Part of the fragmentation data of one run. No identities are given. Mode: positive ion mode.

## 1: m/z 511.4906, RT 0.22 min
(362.357, 389),(354.789, 389),(353.779, 389),(350.099, 389),(338.226, 389),(334.700, 389),(296.019, 389),(288.297, 389),(287.856, 389),(284.816, 389),(283.824, 389),(279.827, 389),(279.230, 389),(268.116, 389),(243.237, 389),(209.198, 389),(208.842, 389),(204.973, 389),(175.128, 389),(169.896, 389),(157.928, 389),(156.093, 389),(154.063, 389),(142.107, 389),(137.119, 389),(129.051, 1000),(124.088, 389),(122.923, 389),(113.130, 389),(111.035, 389),(110.856, 389),(103.067, 389),(99.945, 389),(99.110, 778),(85.096, 611),(71.083, 778)

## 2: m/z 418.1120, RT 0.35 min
(398.024, 140),(376.900, 140),(359.240, 140),(354.789, 140),(325.019, 1000),(217.793, 73),(217.092, 73),(216.023, 73),(213.254, 73),(210.976, 73),(207.091, 73),(206.891, 73),(206.079, 73),(203.128, 73),(200.036, 73),(199.821, 73),(199.150, 73),(197.972, 73),(197.770, 73),(197.216, 73),(194.943, 73),(184.033, 280),(170.967, 73),(170.826, 73),(168.084, 73),(167.216, 140),(167.090, 73),(164.074, 73),(158.821, 73),(157.829, 73),(156.993, 73),(131.120, 140),(129.045, 140),(83.885, 140),(70.993, 140),(49.025, 140)

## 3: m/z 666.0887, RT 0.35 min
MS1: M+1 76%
(666.087, 1000),(652.842, 40),(649.120, 40),(630.613, 40),(610.432, 40),(598.896, 40),(516.083, 40),(514.096, 80),(509.071, 40),(501.071, 40),(497.293, 40),(451.998, 40),(425.823, 40),(414.651, 40),(400.010, 21),(397.269, 21),(397.070, 21),(394.459, 21),(394.260, 21),(391.322, 21),(389.007, 40),(382.328, 21),(380.952, 21),(380.250, 21),(375.015, 61),(297.202, 40),(293.090, 40),(280.270, 40),(237.231, 40),(235.002, 40),(233.877, 40),(230.924, 40),(188.947, 40),(102.119, 40),(80.005, 40),(46.983, 40)

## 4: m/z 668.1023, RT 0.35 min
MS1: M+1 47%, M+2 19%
(668.105, 1000),(666.083, 78),(651.094, 254),(622.109, 78),(556.027, 78),(535.073, 78),(528.029, 103),(516.080, 760),(514.049, 103),(512.040, 78),(511.042, 274),(503.070, 416),(502.065, 103),(496.028, 271),(464.825, 51),(455.467, 51),(454.988, 51),(441.152, 51),(409.021, 78),(403.102, 51),(392.020, 51),(391.005, 460),(382.039, 51),(377.026, 78),(375.007, 379),(362.007, 78),(359.010, 78),(353.754, 51),(348.356, 51),(348.002, 51),(318.215, 51),(293.100, 103),(229.977, 51),(156.051, 130),(153.029, 51),(121.019, 51)

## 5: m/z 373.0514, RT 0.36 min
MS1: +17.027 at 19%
(123.045, 1000),(80.043, 31),(73.043, 31)

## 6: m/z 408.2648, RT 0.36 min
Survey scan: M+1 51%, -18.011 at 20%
(390.261, 656),(372.242, 656),(324.202, 656),(306.189, 656),(279.222, 344),(278.295, 344),(277.971, 344),(277.234, 344),(276.965, 344),(273.091, 344),(272.977, 1000),(271.088, 344),(270.207, 344),(269.104, 344),(267.325, 344),(266.785, 344),(265.907, 344),(265.231, 344),(263.116, 344),(262.255, 344),(261.736, 344),(261.148, 344),(258.208, 344),(257.831, 344),(257.270, 344),(252.922, 344),(225.129, 656),(215.769, 344),(214.153, 344),(211.819, 344),(188.244, 656),(185.981, 656),(144.891, 656),(136.070, 656),(123.059, 656),(57.071, 656)

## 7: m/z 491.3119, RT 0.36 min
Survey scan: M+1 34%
(491.316, 242),(435.248, 955),(379.182, 1000),(323.120, 380),(286.149, 34),(285.130, 34),(271.125, 34),(267.059, 54),(205.164, 219),(149.099, 346),(135.079, 34),(121.072, 34),(57.071, 556)

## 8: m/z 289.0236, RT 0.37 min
(279.992, 500),(253.150, 500),(251.989, 500),(223.989, 1000),(222.866, 500),(220.910, 428),(220.024, 428),(219.149, 428),(219.020, 428),(215.249, 428),(215.102, 500),(214.872, 500),(214.197, 428),(212.989, 428),(209.889, 428),(209.065, 1000),(198.784, 428),(196.985, 428),(194.193, 428),(192.998, 428),(192.871, 428),(191.079, 428),(189.925, 428),(189.196, 428),(188.013, 428),(186.071, 500),(185.189, 500),(180.080, 500),(175.076, 500),(158.836, 500),(157.080, 500),(137.039, 500),(135.177, 500),(107.090, 500),(61.013, 500),(46.967, 500)

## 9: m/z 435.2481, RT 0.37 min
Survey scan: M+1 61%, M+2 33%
(414.949, 500),(391.425, 500),(379.182, 500),(375.462, 1000),(365.002, 500),(363.066, 500),(362.140, 500),(339.197, 500),(337.055, 500),(323.117, 1000),(322.115, 428),(318.885, 428),(315.348, 428),(315.244, 428),(314.737, 428),(312.366, 428),(311.894, 428),(304.816, 1000),(273.100, 500),(261.212, 500),(252.140, 500),(242.275, 500),(238.008, 500),(199.113, 500),(194.804, 500),(188.163, 500),(183.957, 500),(177.019, 500),(158.848, 500),(157.061, 500),(98.985, 500),(87.946, 500),(85.866, 500),(62.952, 500),(60.944, 500),(53.983, 500)

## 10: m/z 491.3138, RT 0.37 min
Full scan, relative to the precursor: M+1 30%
(491.316, 228),(474.957, 114),(435.251, 748),(379.182, 1000),(332.927, 57),(328.291, 57),(327.075, 57),(324.354, 57),(323.117, 514),(305.840, 57),(298.026, 57),(286.145, 57),(267.047, 114),(247.916, 57),(244.043, 57),(237.255, 57),(231.059, 57),(212.237, 57),(205.168, 228),(203.023, 57),(188.950, 57),(182.041, 57),(181.096, 57),(179.133, 57),(165.882, 57),(161.916, 57),(160.840, 57),(153.990, 57),(151.045, 57),(149.099, 228),(147.110, 57),(140.831, 57),(135.084, 57),(132.876, 57),(127.078, 114),(57.072, 285)

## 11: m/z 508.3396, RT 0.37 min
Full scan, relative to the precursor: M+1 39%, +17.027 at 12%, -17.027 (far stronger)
(491.307, 874),(456.347, 152),(435.248, 1000),(429.814, 76),(424.177, 76),(423.318, 76),(416.935, 76),(416.401, 76),(414.059, 76),(413.876, 76),(411.221, 76),(410.045, 76),(402.270, 76),(400.260, 76),(379.191, 574),(323.122, 152),(242.308, 76),(239.981, 76),(230.950, 76),(230.071, 76),(224.114, 76),(217.106, 76),(205.778, 76),(205.170, 227),(202.133, 76),(196.164, 76),(190.792, 76),(187.029, 152),(183.868, 76),(162.126, 76),(159.834, 76),(158.100, 76),(157.168, 76),(155.874, 76),(135.823, 152),(126.057, 152)

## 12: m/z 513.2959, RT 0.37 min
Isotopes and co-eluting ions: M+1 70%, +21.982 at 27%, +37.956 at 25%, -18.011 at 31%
(513.303, 1000),(493.318, 667),(443.662, 333),(443.256, 333),(437.693, 333),(437.279, 333),(435.242, 1000),(434.383, 333),(433.168, 333),(431.862, 333),(423.903, 333),(423.654, 333),(267.962, 667),(237.144, 333),(231.166, 333),(225.038, 333),(219.259, 333),(211.782, 667),(211.245, 333),(211.104, 333),(206.042, 667),(204.142, 333),(198.773, 667),(196.244, 333),(195.819, 333),(187.118, 333),(184.211, 333),(183.028, 333),(182.844, 333),(182.043, 333),(181.028, 333),(172.193, 333),(169.838, 333),(166.204, 333),(161.072, 333),(157.010, 333)

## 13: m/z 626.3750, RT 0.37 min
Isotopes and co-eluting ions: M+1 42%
(544.027, 500),(523.671, 250),(521.246, 250),(518.058, 250),(514.243, 250),(513.275, 250),(370.733, 500),(360.297, 500),(357.980, 500),(338.320, 500),(309.978, 500),(295.346, 250),(293.769, 250),(291.749, 250),(289.093, 250),(283.174, 250),(281.275, 250),(281.066, 250),(279.870, 250),(272.233, 250),(271.945, 250),(269.164, 250),(260.837, 250),(260.714, 250),(254.200, 250),(241.768, 250),(240.103, 500),(202.963, 500),(195.959, 250),(194.071, 250),(192.145, 250),(190.879, 250),(184.938, 500),(178.099, 250),(136.072, 1000),(122.991, 500)

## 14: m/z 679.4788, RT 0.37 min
(623.399, 500),(601.730, 250),(600.690, 250),(596.797, 250),(596.660, 250),(594.471, 250),(578.438, 250),(578.222, 250),(567.328, 1000),(560.334, 250),(539.379, 500),(297.267, 250),(278.311, 250),(272.780, 250),(262.947, 250),(262.187, 250),(262.014, 250),(261.107, 250),(250.995, 250),(248.047, 250),(244.035, 250),(240.731, 250),(226.104, 250),(225.842, 250),(225.238, 250),(224.246, 250),(212.243, 250),(205.123, 250),(197.037, 250),(194.951, 250),(191.002, 250),(175.139, 250),(174.092, 250),(173.886, 250),(164.003, 250),(100.123, 500)

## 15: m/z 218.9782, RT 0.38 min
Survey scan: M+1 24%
(207.204, 500),(201.246, 500),(191.207, 428),(190.929, 428),(190.807, 428),(189.234, 428),(188.205, 428),(188.022, 428),(186.154, 428),(180.003, 428),(177.873, 428),(176.138, 500),(175.823, 500),(174.055, 428),(173.820, 428),(170.117, 500),(169.909, 500),(166.091, 428),(165.964, 428),(162.910, 500),(161.939, 428),(161.119, 428),(159.069, 428),(157.801, 500),(155.891, 428),(155.019, 428),(154.065, 428),(153.925, 428),(152.048, 500),(130.036, 1000),(110.054, 500),(99.951, 500),(87.051, 500),(81.067, 500),(69.940, 500),(54.914, 500)

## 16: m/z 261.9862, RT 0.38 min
(256.216, 500),(212.831, 500),(203.079, 428),(202.075, 428),(201.951, 428),(201.199, 428),(201.034, 428),(200.108, 500),(198.183, 428),(196.987, 428),(195.208, 428),(193.932, 428),(193.781, 428),(190.988, 428),(189.045, 428),(187.834, 428),(186.037, 428),(182.028, 1000),(181.830, 428),(181.064, 428),(178.884, 428),(177.993, 428),(176.108, 428),(175.042, 500),(174.879, 428),(174.097, 428),(173.081, 500),(169.092, 500),(165.088, 500),(148.083, 500),(140.146, 500),(107.073, 500),(103.021, 500),(96.081, 500),(87.047, 500),(62.984, 500)

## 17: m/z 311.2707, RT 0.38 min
(250.997, 347),(239.824, 116),(237.146, 116),(232.105, 116),(226.286, 116),(223.985, 1000),(209.122, 116),(199.082, 116),(196.964, 231),(196.034, 116),(195.087, 116),(192.050, 116),(185.782, 116),(182.798, 116),(181.073, 231),(180.069, 231),(168.121, 116),(165.922, 116),(161.079, 116),(157.108, 116),(153.964, 116),(153.078, 116),(152.074, 116),(151.064, 116),(150.105, 116),(149.104, 116),(141.131, 116),(136.059, 116),(121.104, 231),(116.054, 116),(99.050, 116),(90.986, 116),(84.089, 116),(83.053, 116),(67.056, 231),(57.072, 231)

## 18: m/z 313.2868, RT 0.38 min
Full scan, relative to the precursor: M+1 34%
(293.039, 250),(290.145, 250),(286.311, 250),(268.089, 250),(262.032, 250),(240.079, 214),(239.872, 214),(239.276, 214),(239.157, 214),(237.144, 214),(229.240, 214),(212.132, 500),(211.220, 214),(211.041, 214),(207.779, 214),(207.074, 214),(206.089, 214),(205.107, 214),(191.830, 250),(149.024, 250),(145.964, 250),(136.065, 1000),(128.061, 250),(121.935, 250),(109.102, 500),(103.025, 250),(102.045, 250),(95.086, 250),(93.070, 250),(91.054, 750),(83.049, 500),(77.891, 250),(76.022, 250),(71.090, 250),(67.058, 250),(43.054, 250)

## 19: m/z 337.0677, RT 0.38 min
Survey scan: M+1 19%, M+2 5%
(337.065, 1000),(273.103, 7),(271.086, 5),(257.110, 38),(256.099, 24),(255.090, 132),(182.090, 5),(154.096, 5)

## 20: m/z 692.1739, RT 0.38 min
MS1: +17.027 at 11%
(692.173, 413),(624.565, 93),(581.590, 93),(538.573, 47),(534.299, 47),(527.651, 47),(527.225, 47),(526.786, 47),(470.532, 93),(440.155, 47),(369.359, 93),(337.068, 1000),(331.986, 47),(328.747, 47),(322.302, 47),(313.280, 47),(311.259, 47),(308.851, 47),(303.684, 47),(302.370, 47),(300.272, 47),(281.148, 47),(276.958, 47),(255.095, 140),(250.995, 140),(238.803, 47),(236.199, 47),(231.213, 47),(219.903, 47),(212.806, 47),(206.167, 93),(202.081, 47),(192.034, 47),(183.061, 47),(182.081, 47),(62.057, 93)

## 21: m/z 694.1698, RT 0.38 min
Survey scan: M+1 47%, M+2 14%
(694.164, 1000),(692.040, 19),(650.177, 19),(632.174, 19),(627.666, 19),(578.165, 19),(534.478, 19),(420.031, 10),(414.934, 10),(412.336, 10),(410.728, 10),(407.346, 10),(407.105, 10),(405.402, 10),(387.124, 10),(376.216, 10),(331.720, 19),(331.057, 10),(329.762, 10),(322.229, 10),(313.298, 10),(312.281, 10),(290.857, 10),(256.851, 10),(255.858, 10),(243.155, 10),(214.944, 10),(203.941, 10),(188.807, 10),(181.054, 10),(178.850, 10),(177.116, 10),(175.942, 10),(172.918, 10),(168.845, 10),(161.904, 10)

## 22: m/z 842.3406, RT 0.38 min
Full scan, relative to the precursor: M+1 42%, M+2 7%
(842.332, 269),(721.328, 32),(699.625, 32),(694.153, 113),(473.974, 1000),(472.528, 32),(369.354, 32),(213.812, 32),(110.013, 32),(91.966, 32),(50.038, 32)

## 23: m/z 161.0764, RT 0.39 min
(137.868, 857),(135.069, 857),(134.931, 857),(134.044, 857),(133.909, 1000),(132.089, 857),(131.033, 857),(130.091, 857),(128.957, 857),(123.933, 857),(123.149, 857),(121.124, 857),(119.080, 1000),(118.057, 857),(117.852, 1000),(116.993, 857),(116.870, 857),(115.903, 857),(115.020, 1000),(114.117, 1000),(114.005, 857),(110.880, 857),(109.926, 857),(109.051, 857),(108.147, 857),(105.064, 1000),(91.041, 1000),(86.927, 1000),(81.868, 857),(80.019, 857),(79.050, 857),(78.019, 857),(77.035, 1000),(73.972, 857),(73.093, 857),(72.933, 857)

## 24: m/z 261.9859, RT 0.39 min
(254.949, 500),(234.092, 500),(227.149, 500),(213.933, 500),(206.844, 500),(196.824, 428),(195.043, 428),(192.071, 428),(191.857, 428),(183.959, 428),(183.797, 428),(182.016, 500),(180.918, 428),(180.197, 428),(178.991, 428),(177.154, 428),(176.085, 428),(174.862, 428),(174.190, 428),(173.173, 428),(173.066, 428),(172.010, 428),(171.872, 500),(167.994, 428),(167.186, 428),(166.881, 428),(165.097, 500),(157.068, 500),(146.021, 500),(143.061, 500),(121.063, 500),(104.055, 500),(97.067, 500),(87.009, 1000),(71.077, 500),(53.012, 500)

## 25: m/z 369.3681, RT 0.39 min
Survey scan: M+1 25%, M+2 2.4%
(369.365, 1000),(287.287, 160),(273.270, 135),(259.248, 94),(243.216, 103),(233.235, 111),(229.204, 117),(219.224, 92),(215.187, 178),(203.182, 188),(189.175, 111),(175.154, 210),(163.154, 94),(161.136, 668),(149.139, 269),(147.120, 836),(137.133, 95),(135.120, 328),(133.105, 239),(123.119, 260),(121.103, 179),(119.090, 239),(111.119, 180),(109.104, 572),(107.090, 199),(105.072, 231),(97.103, 189),(95.090, 564),(93.070, 156),(85.103, 133),(83.090, 219),(81.073, 415),(71.087, 188),(69.071, 174),(67.055, 175),(57.071, 195)

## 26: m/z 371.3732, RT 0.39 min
(371.374, 432),(369.370, 1000),(267.008, 324),(243.218, 324),(217.195, 324),(215.185, 432),(179.185, 216),(175.152, 324),(163.149, 216),(162.140, 216),(161.132, 432),(150.139, 216),(149.141, 216),(148.128, 432),(147.122, 954),(137.131, 216),(135.121, 432),(133.110, 324),(129.058, 797),(123.128, 216),(121.103, 216),(111.045, 902),(109.104, 705),(105.072, 216),(101.060, 735),(97.105, 324),(95.088, 599),(93.074, 216),(85.105, 216),(82.076, 216),(81.069, 324),(71.089, 432),(69.068, 216),(67.058, 216),(57.076, 324),(55.057, 216)

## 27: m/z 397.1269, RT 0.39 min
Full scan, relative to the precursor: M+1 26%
(371.374, 400),(369.097, 400),(289.071, 600),(287.108, 200),(275.050, 1000),(264.186, 200),(263.296, 200),(261.032, 400),(257.101, 200),(253.197, 200),(251.257, 200),(248.727, 200),(243.186, 200),(229.274, 200),(229.081, 200),(162.054, 200),(161.000, 200),(159.117, 200),(154.110, 200),(149.084, 200),(142.044, 200),(137.102, 200),(136.044, 200),(129.056, 400),(123.048, 400),(119.082, 200),(111.041, 200),(109.032, 200),(107.086, 400),(101.063, 200),(100.050, 200),(99.085, 200),(90.017, 200),(87.040, 200),(81.073, 400),(52.975, 200)

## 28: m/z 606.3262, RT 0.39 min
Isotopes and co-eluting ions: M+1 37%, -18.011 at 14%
(606.324, 328),(588.326, 320),(579.307, 321),(561.299, 1000),(559.290, 70),(480.218, 35),(478.221, 35),(475.303, 35),(467.294, 35),(436.938, 35),(417.512, 35),(397.123, 70),(382.658, 35),(381.328, 283),(369.084, 35),(367.778, 35),(365.322, 35),(363.321, 176),(336.310, 35),(325.329, 35),(321.268, 35),(306.266, 35),(296.364, 35),(295.230, 35),(293.244, 35),(275.043, 70),(253.204, 70),(208.105, 35),(172.196, 35),(159.119, 70),(140.824, 35),(133.105, 35),(132.109, 70),(131.071, 35),(130.946, 35),(124.939, 35)

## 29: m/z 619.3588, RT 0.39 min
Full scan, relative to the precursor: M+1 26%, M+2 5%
(606.328, 199),(588.326, 199),(579.318, 397),(561.295, 298),(521.442, 199),(414.393, 199),(369.365, 1000),(354.222, 99),(313.298, 99),(311.785, 199),(309.916, 99),(259.253, 99),(250.995, 560),(243.218, 199),(233.243, 199),(231.221, 99),(223.239, 99),(215.193, 99),(179.181, 99),(177.961, 99),(175.167, 99),(173.133, 99),(167.824, 99),(161.136, 99),(149.134, 199),(147.126, 99),(135.120, 298),(125.137, 99),(123.108, 99),(121.106, 99),(111.115, 99),(95.093, 99),(84.991, 199),(81.068, 99),(71.090, 99),(68.031, 99)

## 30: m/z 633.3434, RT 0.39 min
(633.348, 88),(615.320, 58),(606.317, 1000),(592.352, 171),(588.306, 661),(579.304, 200),(561.295, 276),(559.306, 58),(383.345, 504),(369.368, 117),(365.330, 146),(309.264, 58),(285.273, 58),(283.245, 58),(265.009, 423),(255.220, 58),(250.997, 784),(243.223, 58),(223.981, 58),(203.186, 88),(189.163, 58),(163.153, 58),(161.143, 88),(135.123, 58),(127.118, 88),(109.105, 58),(81.072, 88)

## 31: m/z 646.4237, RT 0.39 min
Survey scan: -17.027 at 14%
(615.323, 200),(607.342, 200),(606.341, 800),(599.423, 400),(592.294, 200),(588.306, 600),(579.304, 200),(573.952, 200),(561.299, 200),(556.942, 200),(554.391, 200),(548.458, 1000),(521.978, 400),(476.324, 200),(455.197, 200),(420.775, 200),(398.393, 200),(383.356, 400),(379.319, 600),(373.229, 200),(369.357, 200),(365.324, 400),(321.235, 200),(265.021, 200),(261.262, 200),(245.239, 200),(242.279, 200),(219.180, 200),(189.929, 200),(162.910, 200),(139.062, 200),(127.111, 200),(109.108, 200),(97.109, 200),(73.081, 200),(44.999, 200)

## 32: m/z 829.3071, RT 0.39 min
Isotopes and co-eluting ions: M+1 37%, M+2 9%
(812.808, 120),(811.302, 829),(802.277, 712),(787.553, 120),(784.275, 1000),(753.954, 120),(733.461, 120),(731.654, 120),(659.729, 120),(646.623, 120),(636.553, 120),(622.884, 120),(614.529, 120),(587.689, 120),(584.923, 120),(560.613, 120),(554.904, 120),(548.438, 120),(533.822, 120),(406.702, 120),(342.737, 120),(337.295, 120),(328.701, 120),(326.382, 120),(287.690, 120),(232.823, 239),(231.856, 120),(226.072, 120),(191.200, 120),(129.077, 120),(89.999, 120),(87.123, 120),(84.941, 120),(82.920, 120),(47.983, 120),(40.925, 120)

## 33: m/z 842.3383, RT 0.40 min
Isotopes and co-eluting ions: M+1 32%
(829.598, 200),(829.306, 400),(825.510, 200),(811.322, 200),(802.296, 600),(784.251, 400),(697.051, 200),(644.652, 200),(567.204, 171),(566.395, 171),(566.107, 171),(565.642, 171),(565.255, 171),(563.845, 171),(563.355, 171),(562.115, 171),(559.878, 171),(558.213, 171),(555.269, 171),(553.082, 171),(552.147, 171),(550.903, 171),(543.041, 200),(507.075, 200),(502.056, 200),(493.724, 200),(492.376, 200),(473.977, 1000),(450.702, 200),(424.261, 200),(402.747, 200),(363.924, 200),(354.230, 200),(307.916, 200),(264.026, 200),(111.056, 200)

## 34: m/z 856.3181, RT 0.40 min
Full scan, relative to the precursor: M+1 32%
(856.319, 517),(838.319, 212),(829.318, 1000),(811.286, 389),(784.243, 71),(676.073, 71),(674.171, 71),(665.916, 71),(658.001, 71),(606.324, 71),(601.734, 71),(592.749, 71),(550.929, 71),(549.416, 71),(544.437, 71),(515.429, 71),(501.351, 71),(487.995, 71),(473.965, 283),(404.684, 71),(396.029, 71),(370.754, 71),(356.124, 71),(351.959, 71),(328.085, 71),(311.351, 71),(227.878, 71),(173.083, 71),(171.106, 71),(156.890, 71),(147.022, 71),(129.949, 71),(126.156, 71),(125.837, 71),(91.882, 71),(41.949, 71)

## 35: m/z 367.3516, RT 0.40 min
(257.200, 400),(244.143, 600),(243.928, 400),(241.297, 400),(241.101, 400),(227.179, 400),(217.171, 200),(213.151, 200),(203.166, 400),(201.152, 200),(191.170, 400),(177.167, 200),(176.134, 400),(173.120, 400),(163.143, 400),(161.126, 400),(159.108, 400),(157.085, 200),(151.110, 200),(149.125, 400),(147.110, 400),(145.092, 400),(133.097, 400),(131.077, 200),(125.127, 200),(123.109, 400),(121.095, 600),(109.095, 800),(105.061, 400),(97.093, 400),(95.083, 400),(93.066, 1000),(81.064, 600),(79.046, 400),(69.065, 400),(55.054, 400)

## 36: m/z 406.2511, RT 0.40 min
(399.813, 313),(367.342, 157),(322.191, 1000),(317.153, 134),(314.142, 134),(313.320, 134),(312.227, 157),(311.113, 134),(307.667, 134),(304.179, 470),(302.094, 157),(291.080, 134),(274.142, 134),(272.191, 134),(271.211, 134),(270.915, 134),(270.233, 134),(269.160, 157),(268.929, 134),(268.733, 134),(264.321, 134),(248.093, 157),(241.036, 157),(239.109, 157),(235.213, 157),(220.117, 313),(187.114, 157),(183.114, 157),(176.149, 157),(161.141, 313),(157.087, 157),(147.102, 157),(135.120, 157),(57.071, 627),(53.999, 157),(48.902, 157)

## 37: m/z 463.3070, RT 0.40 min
(437.832, 200),(428.123, 200),(422.139, 200),(401.890, 200),(386.903, 200),(383.326, 200),(365.335, 1000),(351.177, 400),(342.038, 600),(341.035, 200),(337.163, 171),(334.177, 171),(332.222, 171),(322.196, 200),(320.211, 200),(270.184, 200),(259.253, 400),(255.202, 200),(255.079, 200),(253.199, 400),(251.975, 200),(249.887, 200),(244.267, 200),(197.139, 200),(175.152, 200),(171.114, 200),(159.114, 200),(157.173, 200),(149.134, 200),(147.076, 200),(103.037, 200),(80.959, 200),(74.052, 200),(73.048, 400),(69.071, 200),(67.935, 200)

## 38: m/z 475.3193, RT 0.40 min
(419.254, 95),(363.189, 1000),(307.120, 354),(251.055, 96)

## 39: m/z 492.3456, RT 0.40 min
(475.322, 159),(419.248, 539),(363.184, 1000),(307.120, 157),(251.053, 35)

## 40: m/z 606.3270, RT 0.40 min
(606.334, 764),(604.312, 81),(588.320, 589),(579.314, 743),(575.647, 81),(561.292, 1000),(559.280, 81),(485.034, 40),(478.209, 40),(475.331, 81),(447.271, 40),(419.260, 617),(394.699, 40),(381.339, 81),(365.335, 81),(363.315, 161),(363.187, 543),(357.154, 40),(345.310, 40),(307.117, 121),(283.214, 40),(279.266, 40),(267.217, 40),(230.892, 40),(218.255, 40),(212.022, 40),(182.870, 40),(165.171, 40),(159.112, 40),(148.025, 40),(132.106, 81),(129.106, 40),(127.943, 40),(127.116, 81),(86.100, 40),(50.000, 40)

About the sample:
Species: Homo sapiens
Instrument: ABI Sciex 6600 TripleTOF
Study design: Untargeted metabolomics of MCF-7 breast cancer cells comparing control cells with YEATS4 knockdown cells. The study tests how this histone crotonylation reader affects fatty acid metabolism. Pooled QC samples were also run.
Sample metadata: genotype: wild type; strain: MCF-7; material: breast cancer cells; chromatography: Reversed phase; ACQUITY UPLC BEH Amide (100 x 2.1mm,1.7um)
Title: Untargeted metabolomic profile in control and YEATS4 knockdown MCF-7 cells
